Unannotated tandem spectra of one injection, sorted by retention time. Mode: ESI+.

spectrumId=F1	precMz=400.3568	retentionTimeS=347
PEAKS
400.357:100
398.342:35
284.067:5

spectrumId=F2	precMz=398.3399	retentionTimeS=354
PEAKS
398.341:100
396.323:7

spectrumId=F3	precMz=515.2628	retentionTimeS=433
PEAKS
515.263:100
184.073:15
104.106:7
487.267:4

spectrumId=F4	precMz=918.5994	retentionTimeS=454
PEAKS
423.260:100
621.396:88
720.463:73
536.342:56
622.399:39
424.261:31
296.195:30
721.467:30
338.206:24
918.603:23
537.344:18
834.545:14
225.121:12
623.404:12
833.549:11
494.337:10
409.281:9
211.144:8
538.352:8
339.211:7
722.470:7
438.278:7

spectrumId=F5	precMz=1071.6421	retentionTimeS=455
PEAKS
1071.644:100
940.571:8
958.576:4

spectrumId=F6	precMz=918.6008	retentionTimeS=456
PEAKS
423.260:100
621.397:77
536.344:45
720.463:42
622.398:27
338.208:27
424.264:25
296.196:24
721.467:23
225.123:14
537.347:14
918.605:9
494.333:9
833.548:8
623.396:8
339.210:7
722.473:7
409.280:7
834.554:5
410.286:5
211.143:4
425.267:4

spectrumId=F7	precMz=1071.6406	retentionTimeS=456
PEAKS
1071.641:100
940.578:8
959.591:3
958.594:3

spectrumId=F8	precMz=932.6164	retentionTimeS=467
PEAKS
437.276:100
635.411:51
734.479:40
338.207:35
550.359:30
310.212:27
438.279:24
636.415:18
735.482:16
225.124:15
551.363:12
508.348:9
423.297:9
932.619:9
339.210:8
847.565:7
211.144:7
311.216:6
439.281:6
736.482:4
848.560:4
637.416:4

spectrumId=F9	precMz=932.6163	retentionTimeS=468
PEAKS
437.275:100
635.412:46
338.208:40
734.480:38
550.359:34
310.212:26
438.278:24
636.412:17
225.122:16
735.483:14
339.209:10
551.364:9
508.348:8
311.219:7
847.563:6
607.416:6
932.621:6
423.295:5
637.420:5
211.147:5
848.576:4
608.420:4

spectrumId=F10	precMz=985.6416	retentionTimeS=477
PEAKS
985.644:100

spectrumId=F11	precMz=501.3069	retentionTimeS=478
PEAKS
501.307:100
430.765:17
338.706:11
303.187:10
395.245:9
492.307:9
431.266:8
374.226:8
487.313:8
352.705:6
487.806:6
452.291:6
451.788:6
492.797:6
416.268:5
324.213:5

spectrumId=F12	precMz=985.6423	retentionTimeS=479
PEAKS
985.643:100

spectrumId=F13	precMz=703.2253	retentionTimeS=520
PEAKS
270.048:100
363.106:69
271.051:20
364.111:11
174.040:8
155.044:6
381.119:4

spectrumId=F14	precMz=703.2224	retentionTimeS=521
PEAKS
270.049:100
363.106:74
364.107:15
271.051:10
155.046:8
174.039:8
172.048:8
184.073:4
272.053:4
201.027:4

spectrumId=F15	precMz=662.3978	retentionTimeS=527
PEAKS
662.399:100
549.319:10
336.179:5

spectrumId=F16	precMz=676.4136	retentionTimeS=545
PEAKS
676.414:100
336.176:5
563.334:4

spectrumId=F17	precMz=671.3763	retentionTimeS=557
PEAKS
671.378:100
411.222:4

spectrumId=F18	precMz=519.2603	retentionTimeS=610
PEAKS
519.261:100
477.333:19
478.334:10
479.318:8
307.107:4

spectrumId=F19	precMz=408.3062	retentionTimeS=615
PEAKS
191.107:100
173.096:83
175.110:26
393.314:21
215.142:13
158.070:11
250.177:10
227.144:8
145.102:8
187.113:5
323.234:5

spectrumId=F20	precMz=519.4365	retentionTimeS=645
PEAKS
519.436:100
517.421:70

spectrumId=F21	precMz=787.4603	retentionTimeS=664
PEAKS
787.460:100
184.073:44
185.119:7
181.121:7
199.134:6
784.528:5

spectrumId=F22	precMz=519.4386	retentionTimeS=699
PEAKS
519.439:100
517.420:24

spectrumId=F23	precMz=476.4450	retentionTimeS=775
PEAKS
462.467:100
280.264:82
476.445:78
254.284:23
238.216:15
458.435:4

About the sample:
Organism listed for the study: Homo sapiens
Mass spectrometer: maXis
Preparation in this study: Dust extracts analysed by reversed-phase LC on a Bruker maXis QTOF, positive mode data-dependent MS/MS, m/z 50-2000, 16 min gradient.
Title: Mattress Dust
